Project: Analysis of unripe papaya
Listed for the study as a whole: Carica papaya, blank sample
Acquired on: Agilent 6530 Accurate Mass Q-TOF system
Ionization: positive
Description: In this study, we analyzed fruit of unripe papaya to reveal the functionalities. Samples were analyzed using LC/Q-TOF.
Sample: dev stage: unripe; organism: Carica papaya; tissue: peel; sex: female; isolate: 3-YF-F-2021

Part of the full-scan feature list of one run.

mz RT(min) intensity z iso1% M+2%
59.057 27.12 1.3e3 - - -
163.132 27.15 1.7e3 - - -
182.974 27.19 1.2e3 - - -
140.959 27.20 1.3e3 - - -
408.309 27.21 1.2e3 - - -
130.158 27.21 1.3e3 - - -
694.140 27.22 1.3e3 - - -
158.081 27.24 1.5e3 - - -
140.956 27.26 1.2e3 - - -
228.195 27.27 1.6e3 - - -
924.015 27.28 2.6e3 - - -
140.960 27.28 1.3e3 - - -
98.983 27.31 2.0e3 - - -
113.963 27.31 1.3e3 - - -
331.002 27.31 2.0e3 - - -
748.038 27.32 1.2e3 - - -
87.926 27.33 1.2e3 - - -
59.057 27.34 1.4e3 - - -
694.140 27.34 1.4e3 - - -
182.975 27.34 1.6e3 - - -
228.196 27.36 1.3e3 - - -
163.131 27.39 1.8e3 - - -
258.277 27.39 1.7e3 - - -
182.972 27.42 1.4e3 - - -
331.006 27.43 1.3e3 - - -
924.015 27.44 2.3e3 - - -
217.144 27.47 1.7e3 - - -
228.196 27.47 1.5e3 - - -
158.968 27.48 2.7e3 - - -
182.977 27.54 1.5e3 - - -
252.122 27.55 1.4e3 - - -
87.925 27.55 1.3e3 - - -
140.958 27.56 1.2e3 - - -
322.223 27.61 2.3e3 - - -
158.153 27.66 1.2e3 - - -
239.130 27.66 2.2e3 - - -
230.248 27.68 1.3e3 - - -
924.013 27.69 2.4e3 - - -
219.195 27.71 2.4e3 - - -
228.195 27.71 1.6e3 - - -
140.958 27.71 1.4e3 - - -
694.141 27.72 1.6e3 - - -
107.072 27.73 1.7e3 - - -
261.111 27.76 3.0e3 - - -
131.930 27.78 1.4e3 - - -
182.976 27.78 1.4e3 - - -
130.158 27.79 1.3e3 - - -
135.081 27.83 1.3e3 - - -
446.253 27.84 3.0e3 - - -
182.972 27.84 1.3e3 - - -
281.138 27.85 1.2e3 - - -
119.085 27.85 2.4e3 - - -
453.167 27.85 1.7e3 - - -
228.198 27.85 1.2e3 - - -
217.145 27.86 1.2e3 - - -
182.973 27.88 1.5e3 - - -
217.143 27.90 1.9e3 - - -
694.140 27.90 1.2e3 - - -
163.132 27.90 1.6e3 - - -
230.246 27.92 1.3e3 - - -
239.128 27.93 3.0e3 - - -
103.956 27.93 1.2e3 - - -
163.129 27.95 1.7e3 - - -
230.245 27.98 1.3e3 - - -
924.013 28.04 2.2e3 - - -
158.081 28.04 1.3e3 - - -
274.274 28.05 1.3e3 - - -
184.003 28.06 1.5e3 - - -
69.070 28.07 1.9e3 - - -
130.130 28.08 1.4e3 - - -
184.004 28.09 1.7e3 - - -
140.956 28.10 1.2e3 - - -
59.057 28.11 1.5e3 - - -
140.959 28.11 1.3e3 - - -
694.135 28.12 1.2e3 - - -
158.081 28.16 1.2e3 - - -
182.978 28.17 1.3e3 - - -
520.338 28.18 1.7e3 - - -
182.969 28.21 1.5e3 - - -
244.225 28.22 2.0e3 - - -
748.037 28.24 1.5e3 - - -
244.228 28.25 1.9e3 - - -
408.307 28.25 1.3e3 - - -
163.131 28.27 1.7e3 - - -
182.975 28.27 1.5e3 - - -
131.930 28.28 1.5e3 - - -
140.958 28.29 1.2e3 - - -
163.132 28.30 1.4e3 - - -
158.968 28.30 2.1e3 - - -
182.975 28.33 1.4e3 - - -
185.096 28.34 1.2e3 - - -
408.309 28.34 1.2e3 - - -
59.058 28.38 1.7e3 - - -
182.976 28.39 1.2e3 - - -
140.956 28.41 1.3e3 - - -
163.131 28.42 1.7e3 - - -
182.972 28.42 1.4e3 - - -
230.247 28.44 1.5e3 - - -
158.968 28.46 2.4e3 - - -
182.976 28.48 1.3e3 - - -
185.096 28.49 1.2e3 - - -
274.273 28.51 1.3e3 - - -
182.973 28.51 1.3e3 - - -
924.012 28.54 1.9e3 - - -
408.307 28.54 1.2e3 - - -
182.970 28.55 1.4e3 - - -
140.954 28.56 1.3e3 - - -
183.080 28.56 1.5e3 - - -
228.195 28.57 2.1e3 - - -
532.348 28.60 1.5e3 - - -
353.270 28.61 1.4e3 - - -
228.197 28.63 1.3e3 - - -
230.246 28.63 1.2e3 - - -
228.195 28.64 1.7e3 - - -
924.014 28.66 2.3e3 - - -
274.272 28.68 1.2e3 - - -
129.127 28.72 1.7e3 - - -
230.246 28.73 1.2e3 - - -
694.141 28.74 1.3e3 - - -
72.937 28.75 1.4e3 - - -
408.305 28.76 1.3e3 - - -
182.969 28.76 1.5e3 - - -
258.278 28.77 1.4e3 - - -
230.249 28.79 1.4e3 - - -
415.212 28.80 1.5e3 - - -
274.272 28.83 1.2e3 - - -
59.058 28.83 1.6e3 - - -
182.975 28.85 1.3e3 - - -
149.025 28.86 1.6e3 - - -
237.111 28.86 1.9e3 - - -
163.131 28.88 1.8e3 - - -
694.140 28.90 1.4e3 - - -
230.247 28.90 1.3e3 - - -
158.081 28.94 1.5e3 - - -
538.306 28.96 1.3e3 - - -
131.930 28.97 1.3e3 - - -
261.111 28.99 2.3e3 - - -
228.196 29.01 1.5e3 - - -
196.105 29.03 1.6e3 - - -
924.014 29.03 2.3e3 - - -
167.070 29.04 2.6e3 - - -
182.974 29.06 1.2e3 - - -
105.034 29.07 1.3e3 - - -
221.119 29.07 1.2e3 - - -
182.969 29.09 1.4e3 - - -
185.094 29.09 1.3e3 - - -
215.163 29.10 1.9e3 - - -
163.131 29.10 1.5e3 - - -
59.058 29.13 1.8e3 - - -
213.150 29.15 1.6e3 - - -
213.147 29.16 1.7e3 - - -
182.968 29.16 1.4e3 - - -
230.246 29.16 1.2e3 - - -
274.273 29.17 1.4e3 - - -
218.210 29.24 1.2e3 - - -
185.094 29.26 1.4e3 - - -
408.308 29.26 1.3e3 - - -
237.183 29.27 1.5e3 - - -
158.153 29.27 1.5e3 - - -
223.062 29.28 1.4e3 - - -
227.165 29.29 1.4e3 - - -
163.130 29.30 1.6e3 - - -
297.082 29.32 1.3e3 - - -
182.970 29.34 1.6e3 - - -
228.194 29.35 1.2e3 - - -
199.166 29.35 1.4e3 - - -
103.956 29.36 1.3e3 - - -
274.271 29.36 1.2e3 - - -
182.974 29.37 1.5e3 - - -
163.131 29.42 1.8e3 - - -
228.195 29.43 1.6e3 - - -
105.034 29.46 1.5e3 - - -
200.200 29.49 3.1e3 - - -
230.247 29.50 1.5e3 - - -
163.132 29.52 2.0e3 - - -
185.095 29.54 1.3e3 - - -
158.965 29.54 1.7e3 - - -
274.271 29.54 1.2e3 - - -
182.972 29.57 1.4e3 - - -
185.094 29.61 1.4e3 - - -
228.198 29.63 1.4e3 - - -
158.969 29.64 2.1e3 - - -
528.410 29.64 1.4e3 - - -
408.308 29.66 1.3e3 - - -
158.083 29.66 1.3e3 - - -
694.141 29.68 1.5e3 - - -
103.956 29.68 1.2e3 - - -
228.194 29.69 1.6e3 - - -
185.097 29.70 1.5e3 - - -
230.246 29.71 1.4e3 - - -
286.310 29.72 2.5e3 - - -
924.014 29.73 2.3e3 - - -
286.308 29.76 1.8e3 - - -
182.967 29.76 1.3e3 - - -
219.194 29.79 2.0e3 - - -
228.196 29.80 1.5e3 - - -
182.970 29.81 1.3e3 - - -
59.059 29.83 2.2e3 - - -
182.967 29.84 1.5e3 - - -
748.037 29.84 1.2e3 - - -
274.272 29.84 1.3e3 - - -
131.929 29.85 1.4e3 - - -
405.302 29.85 1.5e3 - - -
396.332 29.87 1.2e3 - - -
158.967 29.87 2.2e3 - - -
239.127 29.88 2.6e3 - - -
289.142 29.88 1.6e3 - - -
484.383 29.88 1.5e3 - - -
284.185 29.88 2.4e3 - - -
405.299 29.89 1.8e3 - - -
197.097 29.90 1.8e3 - - -
182.975 29.91 1.3e3 - - -
185.093 29.93 1.4e3 - - -
314.285 29.93 1.4e3 - - -
274.273 29.94 1.2e3 - - -
163.131 29.96 1.8e3 - - -
182.969 29.97 1.4e3 - - -
748.036 29.97 1.2e3 - - -
748.540 29.98 2.4e3 - - -
228.195 29.98 1.7e3 - - -
158.081 29.98 1.5e3 - - -
239.129 29.98 2.9e3 - - -
130.158 29.99 2.1e3 - - -
396.331 29.99 1.9e3 - - -
163.126 30.01 1.5e3 - - -
230.248 30.02 1.3e3 - - -
352.305 30.06 1.4e3 - - -
694.140 30.09 1.4e3 - - -
97.968 30.09 1.3e3 - - -
247.226 30.09 1.2e3 - - -
572.435 30.11 1.3e3 - - -
616.463 30.11 1.2e3 - - -
185.095 30.12 1.6e3 - - -
247.229 30.12 1.2e3 - - -
182.969 30.12 1.5e3 - - -
158.967 30.13 1.7e3 - - -
239.132 30.14 2.7e3 - - -
924.014 30.14 2.3e3 - - -
408.306 30.15 1.2e3 - - -
59.057 30.17 1.5e3 - - -
130.159 30.20 1.7e3 - - -
274.273 30.20 1.4e3 - - -
158.081 30.21 1.6e3 - - -
158.153 30.22 1.3e3 - - -
60.045 30.22 1.3e3 - - -
229.143 30.22 2.1e3 - - -
182.971 30.27 1.4e3 - - -
130.157 30.29 1.3e3 - - -
274.273 30.30 1.2e3 - - -
599.436 30.30 1.3e3 - - -
308.278 30.30 1.2e3 - - -
484.383 30.31 1.5e3 - - -
158.967 30.31 2.0e3 - - -
130.159 30.31 1.4e3 - - -
748.040 30.36 1.3e3 - - -
163.128 30.36 1.7e3 - - -
158.081 30.38 1.8e3 - - -
694.140 30.39 1.5e3 - - -
408.307 30.39 1.3e3 - - -
182.967 30.41 1.3e3 - - -
185.096 30.42 1.5e3 - - -
228.195 30.42 1.8e3 - - -
555.409 30.43 1.9e3 - - -
630.476 30.44 1.6e3 - - -
408.311 30.45 1.3e3 - - -
230.246 30.46 1.4e3 - - -
207.173 30.47 3.0e3 - - -
218.212 30.47 1.2e3 - - -
924.014 30.48 2.2e3 - - -
226.214 30.51 1.9e3 - - -
158.964 30.51 1.5e3 - - -
748.037 30.52 1.2e3 - - -
511.383 30.52 2.1e3 - - -
103.956 30.53 1.3e3 - - -
163.131 30.53 1.9e3 - - -
274.271 30.55 1.4e3 - - -
218.209 30.56 1.4e3 - - -
230.247 30.57 1.5e3 - - -
356.352 30.57 1.5e3 - - -
402.357 30.59 2.7e3 - - -
694.138 30.59 1.6e3 - - -
267.171 30.62 1.2e3 - - -
60.045 30.62 1.3e3 - - -
408.308 30.62 1.4e3 - - -
279.230 30.63 1.5e3 - - -
586.450 30.63 2.1e3 - - -
163.131 30.64 1.8e3 - - -
247.225 30.64 1.2e3 - - -
193.145 30.64 1.2e3 - - -
352.305 30.65 1.4e3 - - -
185.095 30.65 1.5e3 - - -
408.311 30.65 1.3e3 - - -
158.083 30.66 1.3e3 - - -
218.211 30.66 1.3e3 - - -
158.080 30.67 1.6e3 - - -
230.247 30.69 1.8e3 - - -
274.274 30.70 1.4e3 - - -
193.146 30.71 1.3e3 - - -
924.014 30.75 2.2e3 - - -
424.334 30.75 1.5e3 - - -
408.308 30.76 1.3e3 - - -
228.195 30.78 1.6e3 - - -
60.045 30.80 1.3e3 - - -
228.197 30.80 1.3e3 - - -
185.093 30.81 1.4e3 - - -
231.194 30.81 1.6e3 - - -
182.969 30.81 1.2e3 - - -
542.425 30.82 2.3e3 1 36 -
289.197 30.84 1.3e3 - - -
182.965 30.85 1.5e3 - - -
401.287 30.86 1.5e3 - - -
158.153 30.86 1.4e3 - - -
274.272 30.88 1.5e3 - - -
748.038 30.88 1.2e3 - - -
163.131 30.88 1.8e3 - - -
328.081 30.89 2.1e3 - - -
185.095 30.89 1.5e3 - - -
182.966 30.90 1.3e3 - - -
408.309 30.90 1.4e3 - - -
158.970 30.90 1.2e3 - - -
228.196 30.91 1.8e3 - - -
336.284 30.91 1.9e3 - - -
498.399 30.95 2.7e3 1 31 -
185.097 30.95 1.5e3 - - -
357.264 30.96 1.2e3 - - -
408.305 30.96 1.3e3 - - -
357.260 30.97 1.4e3 - - -
336.289 30.98 2.4e3 - - -
292.258 30.98 2.3e3 - - -
313.234 30.98 2.0e3 - - -
185.099 31.00 1.2e3 - - -
228.197 31.01 1.6e3 - - -
274.273 31.01 1.3e3 - - -
182.966 31.02 1.5e3 - - -
454.372 31.04 3.0e3 - - -
410.347 31.04 2.2e3 - - -
158.966 31.04 1.3e3 - - -
291.127 31.06 1.2e3 - - -
107.071 31.06 1.6e3 - - -
158.970 31.07 1.3e3 - - -
248.229 31.09 1.9e3 - - -
182.965 31.09 1.4e3 - - -
269.208 31.10 2.5e3 - - -
924.014 31.12 2.4e3 - - -
230.245 31.12 1.5e3 - - -
185.094 31.15 2.2e3 - - -
158.967 31.15 1.5e3 - - -
542.424 31.15 1.3e3 - - -
182.967 31.15 1.4e3 - - -
441.360 31.20 1.2e3 - - -
408.308 31.20 1.3e3 - - -
272.257 31.23 3.0e3 1 28 -
182.964 31.23 1.3e3 - - -
218.211 31.23 1.3e3 - - -
274.273 31.23 1.6e3 - - -
182.969 31.23 1.3e3 - - -
694.141 31.25 1.6e3 - - -
322.293 31.28 1.3e3 - - -
498.397 31.28 1.5e3 - - -
295.223 31.32 1.3e3 - - -
274.272 31.32 1.2e3 - - -
228.195 31.33 2.1e3 - - -
804.486 31.36 1.3e3 - - -
924.013 31.37 1.8e3 - - -
322.296 31.38 2.0e3 - - -
230.247 31.38 1.8e3 - - -
694.140 31.38 1.6e3 - - -
366.320 31.38 2.5e3 - - -
158.153 31.38 1.3e3 - - -
305.269 31.39 1.8e3 - - -
349.294 31.39 1.5e3 - - -
408.308 31.41 1.4e3 - - -
335.278 31.42 2.0e3 - - -
185.098 31.42 1.4e3 - - -
322.292 31.45 2.9e3 - - -
322.293 31.47 2.9e3 - - -
274.274 31.47 1.3e3 - - -
182.965 31.47 1.7e3 - - -
644.492 31.49 1.6e3 - - -
760.461 31.49 1.2e3 - - -
185.095 31.50 1.9e3 - - -
163.127 31.52 1.6e3 - - -
924.016 31.55 2.0e3 - - -
218.210 31.55 1.5e3 - - -
644.493 31.55 1.9e3 - - -
228.196 31.56 2.1e3 - - -
295.227 31.57 2.4e3 - - -
688.519 31.57 1.3e3 - - -
408.309 31.57 1.5e3 - - -
327.077 31.57 1.2e3 - - -
185.095 31.58 1.9e3 - - -
278.268 31.59 2.0e3 - - -
305.272 31.60 1.8e3 - - -
748.039 31.60 1.3e3 - - -
716.440 31.60 1.2e3 - - -
247.225 31.62 1.2e3 - - -
305.268 31.62 2.2e3 - - -
185.098 31.67 1.5e3 - - -
366.321 31.68 1.7e3 - - -
308.277 31.69 1.7e3 - - -
